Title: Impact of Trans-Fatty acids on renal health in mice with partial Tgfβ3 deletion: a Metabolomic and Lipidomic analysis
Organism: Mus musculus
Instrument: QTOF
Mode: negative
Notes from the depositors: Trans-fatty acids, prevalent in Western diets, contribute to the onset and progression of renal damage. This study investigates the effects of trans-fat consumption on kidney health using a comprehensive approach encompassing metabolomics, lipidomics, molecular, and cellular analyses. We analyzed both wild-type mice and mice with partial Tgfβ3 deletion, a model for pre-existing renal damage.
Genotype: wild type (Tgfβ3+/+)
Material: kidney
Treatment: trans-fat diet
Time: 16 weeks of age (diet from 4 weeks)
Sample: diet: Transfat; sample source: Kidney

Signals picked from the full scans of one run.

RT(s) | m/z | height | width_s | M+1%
910 | 1052.458 | 1.2e3 | 20 | 92
911 | 1008.535 | 1.6e3 | 44 | -
911 | 92.024 | 1.0e3 | 36 | -
912 | 889.556 | 2.5e3 | 29 | -
912 | 986.460 | 1.5e3 | 23 | 58
912 | 906.506 | 1.0e3 | 23 | -
913 | 984.468 | 1.4e3 | 22 | -
913 | 1004.686 | 1.2e3 | 13 | 64
913 | 1030.470 | 1.1e3 | 29 | 70
913 | 1089.507 | 1.0e3 | 29 | -
913 | 110.980 | 9.4e2 | 7 | -
914 | 1088.922 | 1.7e3 | 431 | -
914 | 678.528 | 1.3e3 | 11 | -
915 | 692.479 | 1.9e3 | 11 | -
915 | 1140.761 | 1.7e3 | 11 | 54
915 | 948.561 | 1.4e3 | 21 | -
915 | 694.477 | 1.1e3 | 10 | -
915 | 709.463 | 1.1e3 | 13 | -
915 | 990.543 | 9.0e2 | 27 | -
916 | 902.489 | 2.0e3 | 17 | -
916 | 835.572 | 1.6e3 | 17 | -
916 | 929.552 | 9.4e2 | 9 | -
917 | 1027.536 | 1.2e3 | 13 | -
917 | 226.026 | 1.1e3 | 53 | -
917 | 1023.516 | 1.0e3 | 35 | -
917 | 858.606 | 9.8e2 | 9 | -
917 | 988.476 | 8.7e2 | 23 | -
918 | 240.061 | 2.8e3 | 257 | -
918 | 159.893 | 8.7e2 | 20 | -
919 | 918.457 | 3.3e3 | 21 | 46
919 | 1004.542 | 2.0e3 | 14 | -
919 | 903.483 | 1.5e3 | 20 | -
919 | 821.637 | 1.2e3 | 17 | -
920 | 970.480 | 1.2e3 | 19 | -
921 | 917.451 | 2.9e3 | 22 | -
921 | 882.505 | 1.1e3 | 20 | -
921 | 929.564 | 9.1e2 | 14 | -
922 | 976.494 | 1.9e3 | 22 | 62
922 | 1004.044 | 1.4e3 | 15 | 82
922 | 864.542 | 9.3e2 | 5 | -
922 | 800.955 | 8.8e2 | 88 | -
923 | 872.456 | 1.1e3 | 24 | -
923 | 892.475 | 9.8e2 | 50 | -
924 | 920.537 | 1.9e3 | 9 | 58
924 | 979.129 | 1.0e3 | 68 | -
924 | 1004.457 | 9.4e2 | 19 | -
924 | 961.447 | 9.1e2 | 25 | -
924 | 935.525 | 9.0e2 | 12 | -
925 | 952.499 | 1.9e3 | 19 | -
925 | 928.564 | 1.6e3 | 23 | -
925 | 999.559 | 9.6e2 | 9 | -
926 | 674.512 | 2.7e3 | 12 | 42
926 | 299.027 | 2.1e3 | 204 | -
926 | 936.468 | 1.9e3 | 13 | 59
926 | 935.464 | 1.8e3 | 16 | -
926 | 225.007 | 1.4e3 | 14 | -
926 | 821.560 | 1.3e3 | 86 | -
926 | 921.490 | 9.0e2 | 17 | -
927 | 926.512 | 2.6e3 | 21 | 54
927 | 998.563 | 1.5e3 | 12 | 57
927 | 1030.703 | 1.3e3 | 8 | 52
927 | 819.620 | 1.2e3 | 12 | -
928 | 893.454 | 2.5e3 | 19 | -
928 | 962.449 | 1.1e3 | 18 | 69
928 | 127.870 | 9.4e2 | 28 | -
928 | 994.500 | 8.7e2 | 17 | -
929 | 894.458 | 2.6e3 | 20 | 51
929 | 872.493 | 1.1e3 | 13 | -
930 | 1015.560 | 1.1e3 | 13 | -
930 | 946.487 | 1.1e3 | 21 | 63
930 | 135.902 | 9.4e2 | 20 | -
930 | 967.549 | 9.2e2 | 11 | -
930 | 92.925 | 9.1e2 | 16 | -
931 | 946.577 | 3.7e3 | 23 | 63
931 | 887.468 | 1.7e3 | 16 | -
932 | 888.469 | 1.6e3 | 16 | 43
933 | 929.513 | 1.4e3 | 26 | -
934 | 965.487 | 1.3e3 | 30 | -
935 | 851.516 | 2.3e3 | 19 | -
935 | 1048.442 | 1.1e3 | 30 | -
935 | 920.475 | 9.8e2 | 21 | -
936 | 303.233 | 2.7e3 | 18 | -
936 | 953.473 | 2.2e3 | 18 | -
936 | 943.490 | 1.4e3 | 17 | -
936 | 824.498 | 1.4e3 | 26 | 55
936 | 1534.088 | 1.3e3 | 12 | 133
937 | 864.512 | 3.5e3 | 21 | 47
937 | 980.455 | 2.7e3 | 29 | 48
937 | 916.466 | 1.9e3 | 17 | -
937 | 283.264 | 1.2e3 | 23 | -
937 | 850.501 | 9.7e2 | 23 | -
937 | 474.287 | 9.0e2 | 10 | -
939 | 880.519 | 2.0e3 | 30 | 65
939 | 886.494 | 1.5e3 | 16 | -
939 | 852.517 | 1.1e3 | 18 | -
939 | 874.514 | 9.2e2 | 19 | -
940 | 988.693 | 2.3e3 | 15 | 71
940 | 898.490 | 1.8e3 | 28 | -
940 | 954.477 | 1.5e3 | 23 | -
940 | 1025.452 | 1.1e3 | 35 | -
940 | 909.462 | 9.2e2 | 21 | -
942 | 979.450 | 2.4e3 | 31 | -
942 | 915.474 | 1.2e3 | 23 | -
942 | 948.506 | 1.1e3 | 39 | -
943 | 971.505 | 1.6e3 | 34 | -
943 | 828.627 | 1.6e3 | 30 | 39
944 | 736.528 | 2.9e3 | 18 | 46
944 | 904.517 | 2.1e3 | 34 | -
944 | 914.535 | 2.1e3 | 31 | 58
944 | 964.484 | 2.1e3 | 31 | -
944 | 928.519 | 1.2e3 | 38 | -
944 | 902.442 | 9.7e2 | 17 | 60
947 | 1038.487 | 1.2e3 | 40 | -
947 | 982.459 | 1.1e3 | 28 | -
948 | 827.627 | 2.8e3 | 39 | -
948 | 970.500 | 2.8e3 | 37 | -
948 | 297.047 | 2.1e3 | 233 | -
948 | 831.950 | 1.4e3 | 232 | -
948 | 820.565 | 1.4e3 | 54 | -
948 | 74.991 | 1.2e3 | 153 | -
949 | 866.595 | 1.1e3 | 31 | -
949 | 1032.472 | 9.4e2 | 41 | -
949 | 731.956 | 8.8e2 | 42 | -
950 | 966.563 | 2.7e3 | 44 | -
950 | 882.564 | 1.5e3 | 22 | -
950 | 110.982 | 1.3e3 | 119 | -
950 | 871.574 | 1.1e3 | 30 | -
951 | 815.600 | 3.2e3 | 49 | 38
951 | 941.538 | 8.7e2 | 28 | -
953 | 856.512 | 1.8e3 | 49 | -
953 | 771.567 | 1.3e3 | 51 | -
953 | 845.563 | 1.1e3 | 26 | -
953 | 944.571 | 8.9e2 | 41 | -
954 | 990.564 | 2.8e3 | 39 | -
954 | 1031.536 | 1.3e3 | 39 | 66
954 | 1007.538 | 1.2e3 | 48 | -
954 | 822.560 | 1.1e3 | 80 | -
954 | 720.494 | 1.0e3 | 7 | -
955 | 1014.708 | 2.1e3 | 29 | 63
955 | 910.454 | 1.9e3 | 51 | -
955 | 718.495 | 1.2e3 | 10 | -
955 | 1058.550 | 1.1e3 | 42 | 80
955 | 960.545 | 1.1e3 | 49 | -
955 | 735.475 | 1.0e3 | 12 | -
955 | 903.604 | 9.7e2 | 36 | -
955 | 1035.553 | 8.7e2 | 32 | 82
956 | 882.584 | 1.4e3 | 7 | -
956 | 797.534 | 1.3e3 | 55 | -
956 | 857.514 | 1.1e3 | 69 | -
957 | 955.549 | 2.2e3 | 40 | 58
957 | 890.569 | 2.0e3 | 38 | 35
957 | 991.567 | 1.8e3 | 36 | -
957 | 704.553 | 1.5e3 | 33 | -
958 | 984.539 | 1.4e3 | 43 | 70
958 | 798.538 | 1.1e3 | 39 | -
958 | 940.544 | 1.1e3 | 59 | -
960 | 967.561 | 1.8e3 | 61 | -
960 | 376.928 | 1.1e3 | 86 | -
960 | 1173.758 | 9.0e2 | 11 | -
960 | 962.471 | 9.0e2 | 10 | -
961 | 956.455 | 1.5e3 | 39 | -
961 | 850.572 | 1.3e3 | 41 | -
961 | 909.449 | 1.2e3 | 36 | -
961 | 1023.535 | 8.9e2 | 26 | -
962 | 814.538 | 9.9e2 | 23 | -
962 | 974.934 | 9.3e2 | 268 | -
962 | 248.966 | 8.8e2 | 34 | -
963 | 941.474 | 8.8e2 | 55 | -
964 | 134.988 | 2.7e3 | 122 | -
964 | 818.586 | 2.4e3 | 32 | 54
964 | 955.453 | 2.2e3 | 46 | -
964 | 896.608 | 1.3e3 | 8 | 63
964 | 159.981 | 1.2e3 | 35 | -
964 | 896.566 | 1.0e3 | 11 | -
964 | 928.572 | 9.3e2 | 19 | -
965 | 718.538 | 1.9e3 | 17 | 50
965 | 969.490 | 1.3e3 | 56 | -
965 | 962.470 | 1.1e3 | 63 | -
965 | 1015.545 | 1.1e3 | 24 | -
965 | 166.042 | 8.7e2 | 77 | -
966 | 930.645 | 1.2e3 | 13 | 56
967 | 974.568 | 2.4e3 | 29 | 55
967 | 703.545 | 2.1e3 | 22 | -
967 | 1042.553 | 1.2e3 | 31 | -
967 | 870.562 | 9.5e2 | 17 | -
968 | 968.557 | 1.4e3 | 56 | 66
968 | 895.485 | 1.4e3 | 37 | -
968 | 1024.443 | 9.2e2 | 40 | -
969 | 908.595 | 1.6e3 | 98 | -
969 | 816.531 | 1.1e3 | 7 | -
969 | 979.531 | 9.6e2 | 14 | 84
970 | 178.978 | 2.6e3 | 177 | -
970 | 904.112 | 1.1e3 | 123 | -
971 | 853.643 | 1.9e3 | 39 | -
971 | 1023.439 | 1.4e3 | 43 | -
972 | 902.112 | 1.8e3 | 120 | -
972 | 1028.056 | 1.4e3 | 12 | 141
973 | 1005.052 | 3.2e3 | 13 | 135
973 | 968.485 | 1.9e3 | 58 | -
974 | 895.565 | 1.0e3 | 39 | 84
